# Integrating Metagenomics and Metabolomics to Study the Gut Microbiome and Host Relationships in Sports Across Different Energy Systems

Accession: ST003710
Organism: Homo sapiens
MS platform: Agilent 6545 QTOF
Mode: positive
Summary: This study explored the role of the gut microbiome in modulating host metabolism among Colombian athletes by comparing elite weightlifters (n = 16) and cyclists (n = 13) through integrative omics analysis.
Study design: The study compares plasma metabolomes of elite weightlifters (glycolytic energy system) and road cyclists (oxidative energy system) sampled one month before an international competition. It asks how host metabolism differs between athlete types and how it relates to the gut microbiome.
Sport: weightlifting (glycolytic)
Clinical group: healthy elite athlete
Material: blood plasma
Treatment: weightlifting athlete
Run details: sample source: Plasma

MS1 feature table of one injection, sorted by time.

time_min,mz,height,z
13.30,122.055,1.3e3,-
13.31,644.495,3.3e3,1
13.31,725.557,1.8e3,-
13.31,323.277,1.3e3,-
13.33,732.604,2.5e3,-
13.33,552.403,2.1e3,-
13.33,222.113,1.4e3,-
13.33,754.573,1.2e3,-
13.34,281.051,2.6e3,-
13.34,121.039,1.5e3,-
13.34,355.070,1.5e3,-
13.34,768.476,1.4e3,-
13.34,98.972,1.4e3,-
13.34,865.520,1.3e3,-
13.34,140.069,1.2e3,-
13.36,461.326,1.7e3,-
13.38,486.379,2.3e3,-
13.38,825.560,1.3e3,-
13.38,568.427,1.2e3,-
13.39,285.243,3.0e3,-
13.39,820.599,1.8e3,-
13.39,150.026,1.8e3,-
13.39,489.354,1.7e3,-
13.41,336.326,7.2e3,-
13.41,376.320,4.2e3,-
13.41,529.352,2.4e3,-
13.41,881.478,1.8e3,-
13.41,508.340,1.7e3,-
13.41,223.169,1.7e3,-
13.41,480.335,1.3e3,-
13.41,864.491,1.2e3,-
13.43,787.661,3.9e3,-
13.43,746.570,2.0e3,-
13.43,114.092,1.9e3,-
13.43,338.377,1.2e3,-
13.44,468.442,5.3e3,1
13.44,583.325,3.8e3,1
13.44,776.574,2.7e3,1
13.44,383.205,2.3e3,-
13.44,431.353,1.2e3,-
13.46,195.122,1.8e3,-
13.46,93.956,1.8e3,-
13.46,150.113,1.8e3,-
13.46,860.668,1.2e3,-
13.48,219.175,2.5e3,-
13.48,593.474,1.5e3,-
13.49,503.334,4.3e3,-
13.49,123.117,1.5e3,-
13.51,572.369,3.8e3,-
13.51,97.065,3.1e3,-
13.51,55.055,2.5e3,-
13.51,97.101,2.4e3,-
13.51,101.060,2.1e3,-
13.51,81.070,1.7e3,-
13.53,688.521,4.4e3,1
13.53,157.123,2.5e3,-
13.53,149.096,2.3e3,-
13.53,287.223,2.2e3,-
13.53,281.051,2.1e3,-
13.53,167.107,1.8e3,-
13.53,773.625,1.3e3,-
13.53,131.086,1.2e3,-
13.54,507.366,3.4e3,-
13.54,467.372,1.5e3,-
13.54,787.709,1.4e3,-
13.56,644.495,5.4e3,1
13.56,228.233,4.0e3,-
13.56,282.279,3.0e3,-
13.56,450.320,2.3e3,-
13.56,105.034,2.0e3,-
13.56,468.345,2.0e3,-
13.56,648.468,1.9e3,1
13.56,716.519,1.5e3,-
13.58,505.351,7.6e3,-
13.58,223.170,4.1e3,-
13.58,102.954,2.0e3,-
13.58,692.494,1.8e3,1
13.58,781.608,1.5e3,-
13.58,798.633,1.2e3,-
13.58,798.601,1.2e3,-
13.59,488.311,1.9e3,-
13.59,485.325,1.6e3,-
13.59,887.506,1.4e3,-
13.59,177.113,1.4e3,-
13.59,820.586,1.3e3,-
13.61,600.469,6.3e3,1
13.61,199.170,5.3e3,-
13.61,116.972,4.0e3,-
13.61,274.180,1.9e3,-
13.61,602.429,1.8e3,2
13.61,158.154,1.5e3,-
13.61,692.522,1.3e3,-
13.63,552.403,4.5e3,1
13.63,344.317,2.1e3,-
13.63,579.221,2.0e3,-
13.63,673.486,1.3e3,-
13.63,165.055,1.3e3,-
13.64,431.353,1.7e3,-
13.64,125.000,1.5e3,-
13.64,733.612,1.4e3,-
